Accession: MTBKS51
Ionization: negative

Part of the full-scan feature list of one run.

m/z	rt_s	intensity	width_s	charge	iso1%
486.277	608	1.4e1	5	-	-
129.871	608	4.5e0	3	-	-
486.287	609	1.5e1	4	-	-
609.289	609	5.1e0	4	-	-
157.869	609	7.1e0	3	-	-
134.894	610	2.2e1	5	-	-
162.841	610	2.1e1	6	-	-
711.320	610	1.1e1	4	-	-
145.929	612	1.0e1	5	-	-
134.989	612	9.1e0	3	-	-
103.920	612	1.2e1	3	-	-
164.841	612	8.1e0	6	-	-
183.012	613	1.2e1	4	-	-
135.901	613	1.1e1	3	-	-
118.995	614	8.1e0	3	-	-
217.856	614	6.3e0	4	-	-
293.178	614	3.0e0	4	-	-
485.280	614	2.8e1	10	-	-
100.932	614	2.6e1	15	-	-
249.150	615	2.2e1	6	-	-
197.811	615	1.8e1	14	-	-
173.868	615	1.5e1	2	-	-
172.826	615	1.3e1	3	-	-
165.863	615	4.1e0	4	-	-
206.973	615	1.6e1	14	-	-
153.875	615	1.1e1	3	-	-
162.841	616	2.0e1	4	-	-
174.827	616	7.1e0	5	-	-
249.187	616	2.4e1	7	-	-
125.930	617	1.4e1	8	-	-
162.980	618	1.4e1	3	-	-
160.846	618	2.2e1	9	-	-
103.923	619	1.1e1	4	-	-
485.270	619	3.3e1	4	-	-
103.916	619	8.1e0	4	-	-
195.811	620	2.1e1	7	-	-
188.847	620	7.1e0	5	-	-
675.359	621	3.8e1	21	1	32
125.874	621	3.6e1	10	-	-
134.893	622	2.3e1	8	-	-
161.849	622	1.2e1	5	-	-
123.902	623	5.2e0	3	-	-
147.897	623	3.0e0	3	-	-
162.897	623	3.0e0	5	-	-
134.985	624	1.2e1	11	-	-
100.934	625	2.1e1	6	-	-
127.871	625	2.1e1	6	-	-
125.877	625	3.5e1	3	-	-
162.983	625	1.5e1	6	-	-
339.195	625	1.4e1	7	-	-
103.954	625	3.6e0	6	-	-
162.838	626	2.2e1	6	-	-
159.872	626	8.7e0	4	-	-
125.927	627	1.5e1	10	-	-
168.984	627	5.4e0	5	-	-
102.945	628	2.3e1	5	-	-
721.356	628	1.5e1	4	-	-
117.928	628	3.2e1	24	-	-
168.838	628	1.1e1	8	-	-
136.897	628	1.0e1	4	-	-
485.277	629	1.0e1	5	-	-
114.933	629	1.4e1	6	-	-
117.931	630	2.7e1	4	-	-
197.806	630	2.2e1	4	-	-
721.377	630	1.8e1	9	-	-
161.849	630	1.4e1	4	-	-
153.877	630	9.1e0	5	-	-
100.932	631	2.7e1	11	-	-
418.979	631	1.2e1	9	-	-
162.841	631	2.2e1	6	-	-
127.868	631	2.0e1	4	-	-
141.870	631	1.5e1	16	-	-
155.871	631	7.1e0	7	-	-
172.834	632	1.8e1	3	-	-
134.990	632	7.1e0	6	-	-
102.950	632	2.3e1	9	-	-
183.015	632	1.2e1	2	-	-
178.975	632	8.8e0	7	-	-
159.871	633	1.5e1	4	-	-
174.880	633	8.1e0	3	-	-
170.834	633	2.3e1	8	-	-
217.864	633	9.1e0	2	-	-
145.930	634	1.1e1	5	-	-
127.873	635	2.6e1	3	-	-
112.984	635	9.1e0	5	-	-
143.866	635	1.4e1	5	-	-
114.928	635	1.3e1	4	-	-
164.839	635	1.1e1	8	-	-
207.835	635	6.1e0	3	-	-
265.154	636	1.6e1	7	-	-
153.876	636	9.5e0	2	-	-
205.839	636	7.1e0	6	-	-
127.871	637	2.5e1	8	-	-
129.872	637	6.1e0	4	-	-
123.903	637	5.1e0	8	-	-
676.351	637	1.0e1	4	-	-
168.834	637	9.9e0	8	-	-
159.869	638	1.3e1	9	-	-
101.933	638	1.1e1	3	-	-
187.976	638	7.0e0	3	-	-
